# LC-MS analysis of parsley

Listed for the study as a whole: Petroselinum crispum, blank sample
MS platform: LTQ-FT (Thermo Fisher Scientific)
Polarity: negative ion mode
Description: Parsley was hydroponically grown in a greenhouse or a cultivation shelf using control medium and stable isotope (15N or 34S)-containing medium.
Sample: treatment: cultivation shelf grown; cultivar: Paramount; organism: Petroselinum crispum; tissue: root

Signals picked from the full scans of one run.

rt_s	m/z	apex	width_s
3577	737.3594	1.4e4	15
3580	583.2328	2.6e4	46
3582	722.3068	3.2e4	30
3587	181.0715	1.5e4	40
3592	724.2750	1.2e4	15
3595	925.4797	4.3e4	18
3597	739.2679	2.2e4	18
3597	645.2758	1.7e4	15
3597	612.2593	1.4e4	23
3600	799.2453	1.3e4	18
3618	434.2183	4.5e4	15
3618	581.2366	2.6e4	35
3618	765.3014	1.8e4	15
3620	828.3158	1.4e4	17
3623	562.2225	6.2e4	18
3623	405.2394	1.6e4	17
3625	596.2644	3.8e4	15
3625	660.2953	2.2e4	18
3625	433.2344	1.5e4	20
3635	971.4863	2.7e4	15
3638	794.2741	2.1e4	28
3638	594.2487	1.8e4	30
3640	512.6594	2.2e4	18
3645	722.3069	1.3e4	18
3648	780.2945	3.0e4	15
3648	770.2803	2.4e4	26
3651	786.3114	7.3e4	18
3653	624.2591	1.6e4	18
3661	573.2928	1.6e4	18
3663	678.1825	1.4e4	18
3668	562.2226	1.7e4	20
3676	594.2487	2.4e4	28
3676	645.2759	1.7e4	18
3679	580.2332	5.6e4	18
3681	794.2740	1.7e4	20
3681	573.2375	1.2e4	18
3686	679.2649	1.2e4	15
3689	723.2731	1.8e4	15
3691	793.4374	2.7e4	15
3691	839.4431	1.7e4	18
3691	739.2680	1.3e4	20
3694	697.2858	2.5e4	20
3701	484.2010	2.7e4	22
3706	780.2946	3.9e4	15
3706	668.2855	3.0e4	15
3714	624.2591	1.8e4	15
3726	1361.5432	3.6e4	13
3726	1184.4079	2.0e4	28
3726	1182.3974	1.9e4	28
3726	1168.4428	1.5e4	25
3726	479.8532	1.3e4	10
3728	1129.4139	6.8e4	18
3728	1130.3914	1.3e4	16
3731	307.0800	4.8e4	25
3731	272.0890	3.9e4	20
3731	1130.5371	2.7e4	16
3731	846.0775	2.4e4	18
3731	1381.7790	2.3e4	20
3731	615.7951	2.2e4	18
3731	520.7167	2.0e4	18
3731	308.0725	1.9e4	20
3731	1343.9060	1.9e4	23
3731	1246.5163	1.9e4	10
3731	1129.5740	1.8e4	16
3731	325.1366	1.7e4	18
3731	840.1542	1.7e4	16
3731	1354.0150	1.7e4	20
3731	480.1747	1.6e4	18
3731	564.2683	1.6e4	20
3731	449.9437	1.6e4	20
3731	520.9679	1.5e4	16
3731	480.8158	1.2e4	18
3731	564.1933	1.2e4	20
3731	564.1624	1.2e4	16
3734	519.2145	6.9e4	18
3734	517.7213	5.9e4	16
3734	843.1054	5.8e4	18
3734	964.8357	5.7e4	18
3734	562.0762	5.7e4	16
3734	750.2106	5.5e4	14
3734	962.2568	5.4e4	18
3734	562.9551	5.2e4	18
3734	614.7434	5.0e4	18
3734	677.0255	4.9e4	16
3734	612.6511	4.6e4	18
3734	516.9778	4.5e4	18
3734	747.0968	4.5e4	18
3734	967.4286	4.2e4	18
3734	748.6505	4.0e4	18
3734	112.8495	3.9e4	20
3734	614.1418	3.9e4	14
3734	561.2001	3.7e4	18
3734	560.3267	3.6e4	18
3734	959.6919	3.6e4	18
3734	690.9074	3.5e4	14
3734	675.7547	3.5e4	16
3734	610.5731	3.3e4	18
3734	673.2274	3.3e4	18
3734	481.1371	3.2e4	18
3734	563.8368	3.2e4	18
3734	839.1747	3.0e4	14
3734	552.7290	3.0e4	14
3734	518.4668	2.9e4	16
3734	847.0728	2.7e4	18
3734	483.7231	2.6e4	18
3734	479.8546	2.6e4	13
3734	483.0739	2.6e4	16
3734	671.9707	2.5e4	16
3734	613.6952	2.5e4	16
3734	518.8404	2.3e4	16
3734	480.4950	2.3e4	16
3734	789.6048	2.3e4	16
3734	345.4576	2.2e4	18
3734	482.1037	2.2e4	16
3734	518.0938	2.1e4	16
3734	1107.5701	2.1e4	16
3734	368.4881	2.1e4	18
3734	674.4887	2.1e4	18
3734	1105.4350	2.0e4	18
3734	966.1303	2.0e4	18
3734	561.6376	2.0e4	18
3734	450.5069	2.0e4	18
3734	559.4556	1.9e4	18
3734	516.2367	1.8e4	14
3734	845.0838	1.8e4	18
3734	562.5152	1.8e4	16
3734	751.7772	1.8e4	16
3734	519.5893	1.8e4	16
3734	560.7629	1.7e4	18
3734	519.9643	1.6e4	18
3734	502.4810	1.5e4	23
3734	448.5425	1.5e4	10
3734	520.3401	1.5e4	20
3734	841.1356	1.4e4	16
3734	921.2008	1.4e4	20
3734	448.2630	1.4e4	18
3734	517.3491	1.3e4	18
3734	690.8942	1.3e4	16
3734	1129.3506	1.3e4	16
3734	425.1777	1.3e4	18
3734	481.7810	1.3e4	21
3734	368.4937	1.3e4	18
3734	394.8071	1.3e4	16
3734	749.4296	1.2e4	16
3736	1124.1292	3.3e4	18
3736	564.2606	3.2e4	20
3736	1127.6505	2.7e4	18
3736	1122.3763	2.6e4	18
3736	1125.8869	2.4e4	18
3736	564.2047	1.7e4	20
3736	614.1313	1.6e4	23
3736	449.3822	1.4e4	16
3736	564.2725	1.4e4	20
3736	345.4548	1.4e4	20
3736	954.6038	1.3e4	13
3736	960.9725	1.3e4	20
3736	567.2027	1.2e4	20
3736	481.4590	1.2e4	16
3736	1118.8897	1.2e4	20
3736	526.2124	1.2e4	30
3738	1120.6298	3.7e4	18
3738	614.1559	2.8e4	18
3738	690.9235	2.4e4	25
3738	552.7456	2.0e4	18
3738	1348.9427	1.9e4	23
3738	225.9044	1.7e4	18
3740	1151.4696	2.7e4	25
3740	1167.4408	2.2e4	28
3740	1345.5479	2.0e4	10
3742	1183.4046	3.5e4	28
3742	181.0713	2.0e4	50
3744	586.2209	1.8e4	35
3744	580.2703	1.4e4	15
3746	181.0717	1.7e4	70
3753	678.1826	4.5e4	17
3753	592.2697	1.3e4	14
3758	561.2916	2.2e4	15
3758	739.2683	2.0e4	15
3761	606.2490	1.4e4	18
3763	652.2904	1.9e4	15
3763	578.2541	1.6e4	15
3769	611.2819	1.4e4	18
3776	794.2738	2.8e4	18
3784	626.2748	2.1e4	18
3784	181.0718	1.3e4	36
3796	832.3802	1.5e4	15
3799	403.2237	5.5e4	18
3799	955.4908	1.3e4	15
3802	660.3066	3.3e4	18
3802	608.2647	2.4e4	18
3802	649.1405	1.3e4	458
3807	739.2676	5.3e4	18
3809	526.2116	1.5e4	36
3812	699.3013	1.6e4	15
3814	723.2729	5.9e4	18
3814	809.4325	1.7e4	15
3817	580.2697	2.3e4	15
3817	607.2508	1.3e4	26
3819	722.2591	1.7e4	18
3819	814.3003	1.4e4	36
3843	403.2237	2.0e4	21
3848	657.1970	2.8e4	26
3855	622.2798	5.3e4	15
3861	594.2486	7.0e4	28
3861	575.2247	1.5e4	20
3866	568.2696	2.0e4	15
3873	723.2730	5.1e4	15
3873	606.2492	1.3e4	18
3886	1018.4844	4.3e4	17
3886	991.4661	3.1e4	17
3886	1089.5127	1.8e4	19
3886	1124.1287	1.3e4	19
3888	1023.4762	1.3e4	17
3890	449.2294	1.2e4	19
3898	181.0717	1.4e4	71
3905	678.1827	2.2e4	28
3913	181.0714	1.5e4	44
3916	594.2485	6.8e4	18
3916	548.2435	1.2e4	21
3918	636.2591	5.7e4	18
3924	723.2732	1.4e4	18
3931	562.2226	1.9e4	23
3939	564.2380	5.1e4	20
3939	441.1950	5.0e4	20
3939	485.1849	4.3e4	15
3952	449.2292	2.3e4	18
3954	832.3799	1.8e4	16
3962	668.2853	5.8e4	18
3967	309.0436	1.9e4	28
3967	925.4798	1.6e4	15
3972	859.2810	7.2e4	18
3977	551.1924	1.3e4	23
3982	564.2380	6.0e4	49
3985	594.2488	1.5e4	38
3988	636.2591	5.6e4	18
3998	714.3420	1.3e4	44
4003	475.3175	2.3e4	15
4003	779.4213	1.3e4	18
4013	689.2230	1.7e4	18
4016	534.2278	2.2e4	16
4024	736.2742	2.1e4	18
4029	280.9828	4.3e4	15
4031	181.0712	1.5e4	51
4031	403.2237	1.3e4	18
4034	594.2487	3.5e4	20
4037	344.9789	3.3e4	33
4044	181.0718	1.5e4	51
4049	1265.6131	3.8e4	13
4049	630.2853	2.3e4	15
4049	635.3002	1.5e4	18
4059	1010.3314	5.1e4	18
4062	562.2226	5.4e4	18
4062	518.2330	1.6e4	18
4064	1105.4084	4.2e4	28
4067	619.2803	4.4e4	18
4069	405.2393	2.9e4	20
4074	591.2193	1.5e4	23
4074	607.2145	1.4e4	23
4074	431.2186	1.4e4	21
4074	621.2296	1.3e4	15
4077	680.2489	2.4e4	18
4090	971.4859	3.5e4	18
4095	661.1840	3.9e4	20
4095	754.2501	1.7e4	20
4095	1039.3251	1.5e4	15
4115	575.2796	2.1e4	18
4115	181.0713	1.4e4	71
4120	702.2820	2.3e4	21
4136	689.2232	1.5e4	15
4141	577.2402	4.0e4	21
4151	895.4693	1.8e4	18
4157	625.2074	1.5e4	18
4157	671.2130	1.4e4	15
4180	609.2665	1.2e4	18
4185	670.3017	1.2e4	15
4187	652.2905	1.5e4	18
4193	1265.6137	4.3e4	13
4193	630.2856	4.0e4	20
4193	635.3007	2.5e4	15
4200	923.3142	5.1e4	20
4200	181.0719	1.5e4	15
4202	1181.5549	7.0e4	12
4207	1135.4498	2.8e4	24
4207	109.6504	2.3e4	10
4207	1120.4826	1.3e4	24
4210	548.2245	3.2e4	24
4210	552.2470	1.6e4	19
4210	614.1690	1.4e4	15
4212	1372.1292	5.3e4	12
4212	548.2573	4.3e4	19
4212	519.2146	3.9e4	19
4212	517.7212	3.4e4	22
4212	750.2105	3.1e4	22
4212	562.0762	3.1e4	22
4212	614.7435	3.0e4	22
4212	562.9553	3.0e4	22
4212	612.6510	3.0e4	19
4212	272.0890	2.4e4	22
4212	677.0257	2.2e4	19
4212	288.0664	2.2e4	29
4212	561.2001	2.2e4	22
4212	614.1768	2.2e4	12
4212	548.2618	2.1e4	22
4212	560.3265	2.0e4	19
4212	563.8369	2.0e4	19
4212	1122.3758	1.8e4	17
4212	690.9436	1.8e4	15
4212	611.2403	1.8e4	24
4212	518.4669	1.7e4	22
4212	181.0713	1.7e4	32
4212	610.5728	1.7e4	22
4212	219.5061	1.7e4	17
4212	615.7950	1.5e4	19
4212	1125.8857	1.5e4	17
4212	789.6502	1.3e4	17
4212	368.5083	1.2e4	22
4215	964.8359	3.4e4	19
4215	962.2571	3.0e4	19
4215	1120.6294	2.6e4	17
4215	1124.1285	2.6e4	17
4215	516.9777	2.5e4	22
4215	109.6504	2.5e4	14
4215	967.4288	2.4e4	22
4215	747.0966	2.4e4	22
4215	1127.6492	2.2e4	17
4215	959.6917	2.2e4	22
4215	675.7550	1.9e4	22
4215	481.1372	1.8e4	22
4215	690.9313	1.6e4	29
4215	483.7231	1.6e4	19
4215	479.8544	1.4e4	22
4215	1379.1139	1.3e4	12
4215	518.8404	1.3e4	22
4215	482.1037	1.3e4	24
4215	613.6955	1.2e4	22
4217	843.1052	3.2e4	22
4217	748.6504	2.3e4	22
4217	548.2648	2.2e4	19
4217	614.1547	1.8e4	22
4217	673.2272	1.8e4	19
4217	288.0655	1.8e4	24
4217	847.0730	1.6e4	19
4217	552.7381	1.5e4	12
4217	846.0779	1.5e4	24
4217	839.1743	1.5e4	22
4217	1348.9417	1.4e4	22
4217	1343.9055	1.3e4	24
4217	1097.5779	1.3e4	15
4217	483.0740	1.2e4	22
4220	1151.4160	3.4e4	24
4220	1119.4785	2.4e4	24
4220	1150.4086	1.7e4	31
4222	562.2235	2.8e4	21
4222	648.1692	1.3e4	29
4227	449.2297	1.3e4	19
4229	1195.5704	3.3e4	16
4251	641.2025	3.4e4	20
4262	575.2797	1.8e4	18
4272	501.1554	1.5e4	21
4272	547.1611	1.5e4	18
4280	630.2851	1.9e4	44
4282	594.2488	4.8e4	31
4287	775.4646	1.4e4	15
4292	1063.5974	1.3e4	13
4292	1087.3977	1.3e4	54
4295	491.2219	6.4e4	15
4295	675.3593	2.0e4	18
4298	589.2950	3.2e4	15
4298	804.4023	1.2e4	18
4310	449.2292	2.5e4	23
4318	560.2432	3.3e4	18
4321	387.2287	4.8e4	20
4333	401.2080	1.4e4	31
4333	388.2127	1.3e4	18
4344	952.4745	1.7e4	21
4357	405.2393	3.8e4	20
4359	181.0714	1.5e4	93
4364	531.2809	1.9e4	20
4367	252.0744	2.1e4	10
4369	953.3228	1.4e4	20
4379	721.3645	3.1e4	17
4381	606.2853	1.7e4	21
4381	687.2073	1.6e4	16
4384	641.2024	2.4e4	14
4384	675.7558	1.3e4	33
4386	517.7202	2.3e4	33
4386	962.2558	2.2e4	30
4386	516.9760	2.0e4	30
4386	677.0279	1.7e4	30
4386	690.9406	1.5e4	23
4386	380.1139	1.5e4	28
4386	563.8385	1.4e4	33
4386	1122.3748	1.3e4	33
4388	251.0687	5.4e4	28
4388	854.1455	3.2e4	21
4388	562.0762	2.4e4	30
4388	297.0766	2.2e4	25
4388	614.7450	2.1e4	33
4388	562.9560	2.1e4	30
4388	612.6507	1.9e4	33
